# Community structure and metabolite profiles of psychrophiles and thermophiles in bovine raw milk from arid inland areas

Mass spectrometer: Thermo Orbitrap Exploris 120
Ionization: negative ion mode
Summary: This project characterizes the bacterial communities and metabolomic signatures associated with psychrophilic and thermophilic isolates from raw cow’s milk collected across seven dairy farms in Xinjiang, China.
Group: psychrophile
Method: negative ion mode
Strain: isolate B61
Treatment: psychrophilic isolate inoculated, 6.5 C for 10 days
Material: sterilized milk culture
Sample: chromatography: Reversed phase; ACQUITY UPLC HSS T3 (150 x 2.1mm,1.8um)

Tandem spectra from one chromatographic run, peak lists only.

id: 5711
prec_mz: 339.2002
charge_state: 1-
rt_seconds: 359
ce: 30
"MZ","intensity"
"96.9604","11"
"339.2007","999"
END

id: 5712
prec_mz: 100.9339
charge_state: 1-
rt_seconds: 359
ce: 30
"MZ","intensity"
"73.0296","14"
"100.9339","999"
END

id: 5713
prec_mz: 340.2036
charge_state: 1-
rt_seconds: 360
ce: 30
"MZ","intensity"
"316.3571","28"
"340.2037","999"
END

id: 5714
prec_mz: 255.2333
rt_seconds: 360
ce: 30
"MZ","intensity"
"125.8604","38"
"255.2335","999"
END

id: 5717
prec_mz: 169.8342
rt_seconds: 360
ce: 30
"MZ","intensity"
"77.8838","48"
"118.9432","54"
"125.0247","204"
"132.8680","354"
"134.8655","999"
"169.8351","349"
END

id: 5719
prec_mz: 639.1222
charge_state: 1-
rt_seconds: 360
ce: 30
"MZ","intensity"
"97.0456","497"
"159.1590","456"
"159.1782","452"
"373.0492","978"
"433.0683","642"
"469.2137","999"
"470.2229","959"
"543.8309","499"
END

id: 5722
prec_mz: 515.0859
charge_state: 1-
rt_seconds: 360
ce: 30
"MZ","intensity"
"347.0117","999"
"348.0109","96"
"461.0984","214"
"462.1024","40"
"469.2149","53"
END

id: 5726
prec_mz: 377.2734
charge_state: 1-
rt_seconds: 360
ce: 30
"MZ","intensity"
"95.4931","900"
"103.3973","829"
"127.7457","999"
"184.5751","915"
"191.3236","929"
"291.3184","995"
"300.6046","985"
END

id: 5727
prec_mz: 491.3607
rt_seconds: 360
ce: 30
"MZ","intensity"
"103.0460","35"
"115.0875","49"
"146.0613","57"
"174.0570","37"
"214.1569","63"
"262.1571","110"
"326.1892","85"
"344.1987","98"
"433.2641","999"
"434.0393","44"
"434.2650","184"
END

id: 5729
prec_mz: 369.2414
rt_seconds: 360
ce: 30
"MZ","intensity"
"64.8701","836"
"77.4346","788"
"94.8917","999"
"316.9044","814"
END

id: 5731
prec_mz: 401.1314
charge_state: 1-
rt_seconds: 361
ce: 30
"MZ","intensity"
"251.0237","51"
"269.0342","999"
"270.0351","66"
"287.0450","31"
END

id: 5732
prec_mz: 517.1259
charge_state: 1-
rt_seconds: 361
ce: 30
"MZ","intensity"
"68.0755","47"
"132.9637","42"
"347.0124","999"
"347.0630","73"
"348.0127","358"
"349.0103","420"
"350.0139","52"
"382.9184","52"
"461.1002","219"
"462.0979","41"
"463.1004","125"
END

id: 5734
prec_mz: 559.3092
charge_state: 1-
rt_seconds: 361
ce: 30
"MZ","intensity"
"69.8487","715"
"77.4876","655"
"103.3154","689"
"126.9088","876"
"167.6498","656"
"391.2390","999"
"424.4056","659"
END

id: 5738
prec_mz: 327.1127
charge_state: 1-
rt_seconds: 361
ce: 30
"MZ","intensity"
"51.2211","704"
"51.9312","697"
"89.8526","999"
"145.5664","784"
END

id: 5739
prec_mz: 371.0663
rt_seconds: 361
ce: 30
"MZ","intensity"
"89.0432","222"
"148.9447","69"
"149.0097","507"
"182.0659","59"
"209.8863","69"
"223.0287","999"
"224.0295","87"
"339.0052","89"
END

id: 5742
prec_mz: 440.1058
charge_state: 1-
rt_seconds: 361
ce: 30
"MZ","intensity"
"82.9160","260"
"172.0367","265"
"269.0347","999"
"270.0382","365"
"271.0306","397"
"362.7306","338"
END

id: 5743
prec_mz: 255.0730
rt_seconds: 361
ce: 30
"MZ","intensity"
"52.6530","934"
"78.2653","999"
"124.3935","843"
"201.3600","827"
END

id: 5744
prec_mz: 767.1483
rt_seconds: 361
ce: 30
"MZ","intensity"
"152.9965","357"
"224.0055","172"
"277.2172","183"
"283.2649","431"
"303.2344","999"
"304.2349","235"
"353.3432","611"
"421.0456","220"
"441.0556","292"
"447.6881","188"
"461.0608","206"
"501.0731","260"
"503.0573","308"
"521.0807","448"
"541.0865","613"
"599.0444","473"
"713.1293","276"
END

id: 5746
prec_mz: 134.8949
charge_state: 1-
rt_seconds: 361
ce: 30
"MZ","intensity"
"134.0476","7"
"134.8674","65"
"134.8951","999"
"134.9160","6"
"134.9221","7"
"134.9395","6"
END

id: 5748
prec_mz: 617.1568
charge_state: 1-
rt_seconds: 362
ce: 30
"MZ","intensity"
"95.0530","945"
"363.4813","999"
END

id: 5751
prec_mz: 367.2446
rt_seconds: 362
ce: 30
"MZ","intensity"
"194.8453","787"
"323.2626","999"
END

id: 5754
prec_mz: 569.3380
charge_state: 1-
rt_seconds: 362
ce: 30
"MZ","intensity"
"391.1705","42"
"391.2352","999"
"392.2370","97"
"523.3292","60"
END

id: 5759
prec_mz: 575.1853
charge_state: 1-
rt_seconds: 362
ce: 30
"MZ","intensity"
"124.0909","87"
"173.0458","553"
"274.8815","999"
"275.8818","103"
"301.6914","103"
"307.0353","80"
"388.9679","767"
"389.9685","129"
"406.9803","200"
"407.9833","108"
"555.8239","91"
END

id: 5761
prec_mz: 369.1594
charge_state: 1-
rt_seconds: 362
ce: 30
"MZ","intensity"
"118.9926","145"
"168.9891","827"
"192.9911","128"
"230.7456","121"
"289.0929","120"
"323.1544","352"
"323.3325","999"
END

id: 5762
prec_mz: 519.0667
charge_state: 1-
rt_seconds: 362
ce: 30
"MZ","intensity"
"88.8843","482"
"180.8326","433"
"348.0131","640"
"349.0120","999"
"391.0266","434"
"406.4504","455"
"513.1552","515"
END

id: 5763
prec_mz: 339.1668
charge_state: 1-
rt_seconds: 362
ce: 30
"MZ","intensity"
"275.1523","482"
"293.1631","999"
END

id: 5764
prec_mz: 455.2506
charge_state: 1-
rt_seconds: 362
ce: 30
"MZ","intensity"
"88.0911","128"
"238.7454","118"
"391.2350","509"
"392.2372","999"
"409.2469","428"
"410.2475","897"
END

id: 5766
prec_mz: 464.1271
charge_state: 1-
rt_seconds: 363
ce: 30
"MZ","intensity"
"61.9885","999"
"405.2323","35"
END

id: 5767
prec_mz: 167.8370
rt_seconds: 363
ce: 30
"MZ","intensity"
"125.0245","67"
"132.8682","999"
"164.8914","62"
"167.8370","256"
END

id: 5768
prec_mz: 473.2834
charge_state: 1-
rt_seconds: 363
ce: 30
"MZ","intensity"
"52.5880","43"
"61.9884","18"
"126.1136","6"
"473.2838","999"
END

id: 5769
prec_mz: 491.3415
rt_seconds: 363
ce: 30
"MZ","intensity"
"261.0591","32"
"331.3821","33"
"433.2647","999"
"434.2671","109"
END

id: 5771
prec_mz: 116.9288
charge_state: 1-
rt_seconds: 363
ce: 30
"MZ","intensity"
"99.9260","18"
"116.9288","999"
END

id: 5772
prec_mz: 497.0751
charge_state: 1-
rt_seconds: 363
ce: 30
"MZ","intensity"
"86.8938","77"
"183.9239","87"
"185.0512","83"
"242.2940","86"
"444.1531","85"
"461.0991","999"
"462.1048","142"
END

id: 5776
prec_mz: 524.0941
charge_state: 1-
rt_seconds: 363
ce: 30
"MZ","intensity"
"61.9885","999"
"152.9960","58"
"391.2348","515"
"392.2371","159"
"469.2121","58"
END

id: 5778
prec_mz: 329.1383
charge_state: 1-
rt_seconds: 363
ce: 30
"MZ","intensity"
"50.2824","807"
"103.5644","862"
"178.3978","999"
"186.0991","882"
END

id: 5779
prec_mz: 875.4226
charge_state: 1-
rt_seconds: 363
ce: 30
"MZ","intensity"
"473.2830","999"
"474.2861","109"
END

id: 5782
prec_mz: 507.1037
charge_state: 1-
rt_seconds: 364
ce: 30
"MZ","intensity"
"119.9420","37"
"186.0462","34"
"257.9987","36"
"306.1724","35"
"329.0028","49"
"347.0106","46"
"461.0988","999"
"462.1021","143"
END

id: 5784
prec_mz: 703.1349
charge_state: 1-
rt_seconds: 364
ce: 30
"MZ","intensity"
"253.2167","712"
"255.2343","999"
"267.2334","474"
"281.2489","450"
"283.2605","476"
"353.6710","416"
"377.0406","544"
"397.0491","521"
"417.0528","510"
"437.0640","451"
"457.0663","526"
"477.0730","963"
END

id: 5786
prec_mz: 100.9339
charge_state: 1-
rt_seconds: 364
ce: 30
"MZ","intensity"
"73.0296","15"
"100.9339","999"
END

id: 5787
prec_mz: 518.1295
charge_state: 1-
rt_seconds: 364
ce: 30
"MZ","intensity"
"140.8297","690"
"254.9251","666"
"347.0112","910"
"348.0108","999"
"349.0137","654"
END

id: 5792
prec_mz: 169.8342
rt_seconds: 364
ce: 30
"MZ","intensity"
"125.0250","161"
"132.8683","339"
"134.8658","999"
"169.8345","392"
END

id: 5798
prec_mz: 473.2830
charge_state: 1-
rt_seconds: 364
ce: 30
"MZ","intensity"
"116.9279","639"
"124.8846","554"
"244.7884","693"
"325.9866","556"
"431.1934","999"
END

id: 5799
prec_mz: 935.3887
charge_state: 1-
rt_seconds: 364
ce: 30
"MZ","intensity"
"473.2831","999"
"474.2868","104"
END

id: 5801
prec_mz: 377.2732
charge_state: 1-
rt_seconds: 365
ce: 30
"MZ","intensity"
"95.0406","929"
"249.7163","913"
"252.0622","910"
"278.1888","999"
END

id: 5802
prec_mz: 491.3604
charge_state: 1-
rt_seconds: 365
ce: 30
"MZ","intensity"
"326.1918","30"
"433.2644","999"
"434.2669","151"
END

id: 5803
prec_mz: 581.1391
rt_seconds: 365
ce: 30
"MZ","intensity"
"154.5764","940"
"258.0422","967"
"477.8127","999"
END

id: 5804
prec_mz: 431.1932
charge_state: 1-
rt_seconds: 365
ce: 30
"MZ","intensity"
"100.9343","66"
"162.9163","155"
"178.9117","323"
"355.2424","71"
"413.1820","150"
"431.1942","999"
END

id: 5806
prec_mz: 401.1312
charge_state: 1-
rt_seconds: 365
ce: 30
"MZ","intensity"
"251.0238","52"
"269.0343","999"
"270.0352","61"
END

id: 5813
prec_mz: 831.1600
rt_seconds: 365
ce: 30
"MZ","intensity"
"168.0434","214"
"224.0709","30"
"279.2335","999"
"280.2364","137"
"281.2492","426"
"282.2520","61"
"283.2647","343"
"284.2684","48"
"508.3423","41"
"771.6395","769"
END

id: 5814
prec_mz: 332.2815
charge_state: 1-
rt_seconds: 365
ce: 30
"MZ","intensity"
"67.0802","836"
"172.9367","882"
"242.8966","999"
END

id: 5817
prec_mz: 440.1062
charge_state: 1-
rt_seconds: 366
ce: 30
"MZ","intensity"
"68.9479","283"
"128.0672","264"
"194.0549","262"
"199.8592","309"
"228.9159","332"
"269.0356","999"
"270.0371","583"
"271.0335","354"
"281.2516","340"
"381.2341","495"
END
